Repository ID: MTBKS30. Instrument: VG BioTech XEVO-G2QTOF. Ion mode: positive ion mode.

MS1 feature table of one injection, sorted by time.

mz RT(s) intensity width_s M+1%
147.927 349 1.1e2 2 -
532.203 350 2.9e2 5 31
153.126 350 2.4e2 10 -
581.204 350 2.4e2 5 -
110.024 350 1.4e2 2 -
225.185 350 1.8e2 5 -
614.277 350 1.6e2 4 -
612.269 350 1.5e2 6 -
449.227 350 1.3e2 4 -
493.192 352 3.2e2 5 -
747.119 352 2.9e2 8 -
190.960 352 1.8e2 5 -
749.143 352 1.8e2 8 58
528.233 352 1.2e2 6 -
188.954 352 1.1e2 9 -
459.165 353 3.6e2 7 -
1218.306 353 3.3e2 7 -
1022.396 353 3.2e2 5 -
183.138 353 1.5e2 6 -
295.232 353 1.3e2 6 -
1218.369 353 1.2e2 8 -
163.039 354 2.2e2 12 -
239.163 354 2.1e2 8 -
591.156 354 1.7e2 7 -
793.101 354 1.5e2 6 -
509.171 355 1.7e2 10 -
748.161 355 1.1e2 8 -
147.932 356 1.5e2 10 -
644.387 357 1.5e2 8 -
909.449 358 2.9e2 5 -
188.960 358 2.4e2 10 -
927.468 358 1.1e2 3 -
318.679 358 3.4e2 6 -
537.219 358 3.4e2 3 -
777.370 358 2.7e2 6 -
749.132 358 2.0e2 5 -
171.146 358 1.4e2 6 -
600.297 358 3.1e2 4 -
139.111 360 1.7e2 6 -
158.003 360 1.6e2 5 -
565.211 360 1.6e2 6 -
169.974 361 1.7e2 6 -
570.232 361 1.4e2 5 -
571.225 362 1.3e2 2 -
1071.381 362 1.3e2 3 -
545.200 363 2.8e2 3 -
573.252 363 1.5e2 5 -
566.160 363 3.4e2 2 30
1070.403 363 1.5e2 4 -
410.209 363 1.1e2 4 60
102.033 363 2.1e2 2 -
211.138 363 1.9e2 3 -
131.532 363 1.1e2 4 -
186.956 364 2.7e2 5 -
157.123 364 1.8e2 3 -
171.994 364 1.3e2 3 -
193.123 364 2.0e2 2 -
223.987 364 1.4e2 4 -
610.159 364 1.2e2 3 -
449.099 364 1.1e2 2 -
565.198 364 1.1e2 3 -
389.186 364 2.8e2 2 -
151.110 364 1.3e2 4 -
239.160 364 1.1e2 4 -
169.121 365 1.1e2 2 -
410.202 365 1.4e2 2 -
389.180 365 2.7e2 1 -
609.151 365 2.6e2 3 -
149.930 365 1.5e2 4 -
777.379 365 2.8e2 1 -
340.150 365 2.6e2 2 -
147.932 365 1.5e2 2 -
112.517 365 1.5e2 1 -
611.170 365 1.2e2 2 -
572.252 365 2.0e2 1 -
139.986 365 1.7e2 2 -
94.045 365 1.2e2 6 -
128.950 366 2.9e2 3 -
777.354 366 2.6e2 2 -
572.232 366 1.2e2 2 -
623.187 366 1.9e2 3 -
169.979 366 1.9e2 1 -
239.165 366 1.8e2 2 -
186.954 366 1.6e2 2 -
153.127 366 2.3e2 2 -
544.203 366 1.4e2 1 -
509.193 367 2.2e2 1 -
115.114 367 1.2e2 1 -
171.990 367 1.8e2 3 -
295.234 367 1.8e2 1 -
624.201 367 1.2e2 2 -
609.169 367 3.1e2 1 -
171.138 367 1.5e2 1 -
182.981 367 1.4e2 2 -
303.184 367 1.4e2 1 -
229.121 367 2.1e2 3 -
109.101 367 1.1e2 4 -
156.991 367 1.1e2 5 -
186.984 368 1.4e2 1 -
510.185 368 1.2e2 2 -
